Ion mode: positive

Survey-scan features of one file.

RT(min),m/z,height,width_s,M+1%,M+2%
17.13,102.094,2.0e1,7,-,-
17.13,521.476,1.8e1,3,-,-
17.13,485.352,1.5e1,6,-,-
17.13,365.884,1.4e1,6,-,-
17.13,473.364,1.2e1,5,-,-
17.14,637.630,4.8e1,7,-,-
17.14,645.613,3.8e1,3,-,-
17.14,508.484,3.2e1,19,-,-
17.14,559.488,2.0e1,5,-,-
17.14,301.155,1.7e1,6,-,-
17.15,420.318,4.7e1,14,-,-
17.15,704.692,4.6e1,14,-,-
17.15,619.592,4.5e1,11,-,-
17.15,600.546,3.9e1,22,-,-
17.15,520.481,3.3e1,4,-,-
17.15,599.528,3.3e1,7,-,-
17.15,601.541,3.2e1,4,-,-
17.15,677.669,3.2e1,3,-,-
17.15,515.360,3.0e1,5,-,-
17.15,561.518,2.9e1,5,-,-
17.15,494.462,2.5e1,5,-,-
17.15,471.345,1.8e1,5,-,-
17.15,103.957,1.8e1,21,-,-
17.15,754.711,1.3e1,5,-,-
17.16,591.555,4.4e1,8,-,-
17.16,603.555,4.0e1,11,-,-
17.16,700.664,3.6e1,9,-,-
17.16,682.631,2.8e1,4,-,-
17.16,112.086,2.3e1,5,-,-
17.16,741.870,1.9e1,4,-,-
17.16,440.940,1.6e1,6,-,-
17.16,717.707,1.5e1,3,-,-
17.17,663.658,5.1e1,10,-,-
17.17,574.535,4.6e1,4,-,-
17.17,706.707,4.2e1,4,-,-
17.17,694.706,3.4e1,4,-,-
17.17,585.509,2.5e1,5,-,-
17.17,655.597,2.0e1,2,-,-
17.17,666.820,1.9e1,7,-,-
17.17,124.087,1.7e1,5,-,-
17.17,870.766,1.6e1,4,-,-
17.17,516.447,1.2e1,3,-,-
17.17,362.929,5.2e1,4,-,-
17.17,665.671,4.6e1,4,-,-
17.17,575.527,4.2e1,8,-,-
17.17,589.543,4.1e1,9,-,-
17.17,686.657,3.7e1,4,-,-
17.17,532.488,3.1e1,13,-,-
17.17,586.538,3.0e1,8,-,-
17.17,670.632,2.6e1,5,-,-
17.17,731.715,2.6e1,6,-,-
17.17,521.491,2.4e1,7,-,-
17.17,598.831,1.7e1,3,-,-
17.17,492.449,1.7e1,4,-,-
17.17,737.766,1.6e1,3,-,-
17.17,812.805,1.3e1,5,-,-
17.18,621.609,5.1e1,14,-,-
17.18,609.617,4.9e1,4,-,-
17.18,512.513,3.9e1,19,-,-
17.18,401.934,3.6e1,8,-,-
17.18,537.909,2.7e1,9,-,-
17.18,667.679,2.6e1,4,-,-
17.18,186.147,2.5e1,7,-,-
17.18,542.562,2.4e1,11,-,-
17.18,701.678,2.4e1,3,-,-
17.18,400.315,2.1e1,7,-,-
17.18,236.983,2.1e1,4,-,-
17.18,569.859,2.0e1,11,-,-
17.18,756.719,1.9e1,4,-,-
17.18,484.480,1.9e1,5,-,-
17.18,385.287,1.8e1,5,-,-
17.18,685.626,1.7e1,4,-,-
17.19,574.526,5.3e1,3,-,-
17.19,688.667,4.7e1,6,-,-
17.19,522.502,4.1e1,6,-,-
17.19,182.190,2.8e1,6,-,-
17.19,523.503,2.8e1,10,-,-
17.19,414.266,2.5e1,7,-,-
17.19,597.515,1.8e1,4,-,-
17.20,642.590,4.4e1,14,-,-
17.20,679.684,3.2e1,5,-,-
17.20,570.592,3.1e1,8,-,-
17.20,584.600,2.3e1,4,-,-
17.20,393.301,1.8e1,3,-,-
17.20,490.439,1.5e1,5,-,-
17.20,831.585,1.4e1,6,-,-
17.20,136.022,1.2e1,3,-,-
17.21,605.582,5.1e1,8,-,-
17.21,579.575,4.3e1,5,-,-
17.21,553.543,3.1e1,3,-,-
17.21,573.506,2.8e1,3,-,-
17.21,555.569,2.6e1,5,-,-
17.21,541.554,2.3e1,4,-,-
17.21,365.892,2.3e1,11,-,-
17.21,838.827,1.8e1,7,-,-
17.21,485.360,1.3e1,5,-,-
17.22,469.928,4.7e1,8,-,-
17.22,586.524,4.1e1,10,-,-
17.22,182.193,3.5e1,11,-,-
17.22,716.692,3.3e1,4,-,-
17.22,528.543,2.5e1,10,-,-
17.22,754.699,1.8e1,4,-,-
17.22,484.487,1.6e1,5,-,-
17.23,617.580,4.6e1,5,-,-
17.23,597.617,4.1e1,3,-,-
17.23,520.486,3.5e1,15,-,-
17.23,601.551,2.7e1,3,-,-
17.23,556.569,2.7e1,5,-,-
17.23,559.498,2.3e1,13,-,-
17.23,687.660,2.2e1,12,-,-
17.23,653.673,2.2e1,3,-,-
17.23,707.719,2.0e1,4,-,-
17.23,514.525,1.8e1,4,-,-
17.23,259.147,1.7e1,5,-,-
17.23,470.464,1.6e1,7,-,-
17.23,540.545,5.0e1,25,-,-
17.23,690.687,4.9e1,14,-,-
17.23,684.623,3.5e1,4,-,-
17.23,539.528,3.4e1,7,-,-
17.23,583.592,3.1e1,4,-,-
17.24,615.553,3.6e1,5,-,-
17.24,740.689,2.5e1,4,-,-
17.24,639.543,1.7e1,4,-,-
17.24,607.413,1.7e1,6,-,-
17.25,548.516,4.9e1,14,-,-
17.25,621.603,4.8e1,5,-,-
17.25,589.537,4.3e1,10,-,-
17.25,611.624,3.9e1,6,-,-
17.25,563.523,3.7e1,8,-,-
17.25,695.503,3.0e1,5,-,-
17.25,747.517,2.9e1,2,-,-
17.25,634.879,2.7e1,2,-,-
17.25,741.884,1.9e1,2,-,-
17.25,839.642,1.3e1,4,-,-
17.25,701.413,1.3e1,4,-,-
17.26,422.348,3.5e1,7,-,-
17.26,673.645,3.1e1,6,-,-
17.26,613.545,2.7e1,4,-,-
17.26,689.669,2.7e1,10,-,-
17.26,571.488,2.5e1,8,-,-
17.26,603.417,1.5e1,4,-,-
17.27,567.564,5.2e1,16,-,-
17.27,702.689,4.0e1,10,-,-
17.27,551.528,3.9e1,9,-,-
17.27,549.516,3.7e1,5,-,-
17.27,702.863,2.2e1,10,-,-
17.27,500.521,1.9e1,5,-,-
17.27,466.430,1.8e1,3,-,-
17.27,462.849,1.4e1,3,-,-
17.28,522.499,3.7e1,10,-,-
17.28,619.452,3.0e1,4,-,-
17.28,547.495,2.7e1,12,-,-
17.28,102.093,2.5e1,4,-,-
17.28,400.312,2.3e1,9,-,-
17.28,680.473,2.0e1,3,-,-
17.28,745.743,1.6e1,3,-,-
17.28,355.283,5.1e1,7,-,-
17.28,661.633,3.4e1,6,-,-
17.28,675.671,3.1e1,6,-,-
17.28,561.510,3.1e1,11,-,-
17.28,508.489,2.8e1,5,-,-
17.28,677.678,2.7e1,4,-,-
17.28,535.493,2.6e1,5,-,-
17.28,498.498,2.5e1,5,-,-
17.28,537.906,2.3e1,3,-,-
17.28,356.282,1.2e1,4,-,-
17.29,362.924,4.9e1,18,-,-
17.29,631.597,3.9e1,9,-,-
17.29,605.573,3.8e1,4,-,-
17.29,645.609,3.6e1,8,-,-
17.29,598.625,3.1e1,5,-,-
17.29,742.491,2.2e1,4,-,-
17.29,597.505,2.1e1,4,-,-
17.29,802.787,2.0e1,6,-,-
17.29,492.446,2.0e1,7,-,-
17.29,526.432,1.8e1,3,-,-
17.29,408.365,1.7e1,7,-,-
17.29,569.836,1.5e1,3,-,-
17.29,831.622,9.2e0,7,-,-
17.30,544.477,2.5e1,13,-,-
17.30,635.505,2.2e1,4,-,-
17.30,480.452,1.7e1,5,-,-
17.31,569.584,3.6e1,5,-,-
17.31,597.618,3.6e1,9,-,-
17.31,576.919,2.2e1,5,-,-
17.32,229.141,4.3e1,40,-,-
17.32,670.619,4.0e1,18,55,-
17.32,514.525,2.1e1,8,-,-
17.33,487.364,4.7e1,4,-,-
17.33,422.341,3.6e1,9,-,-
17.33,553.544,3.5e1,4,-,-
17.33,498.898,3.3e1,10,-,-
17.33,587.521,3.0e1,4,-,-
17.33,605.890,2.8e1,17,-,-
17.33,728.712,2.5e1,5,-,-
17.33,186.150,2.4e1,8,-,-
17.33,673.880,2.4e1,4,-,-
17.34,647.630,4.4e1,11,-,-
17.34,510.501,4.1e1,4,-,-
17.34,611.613,3.3e1,6,-,-
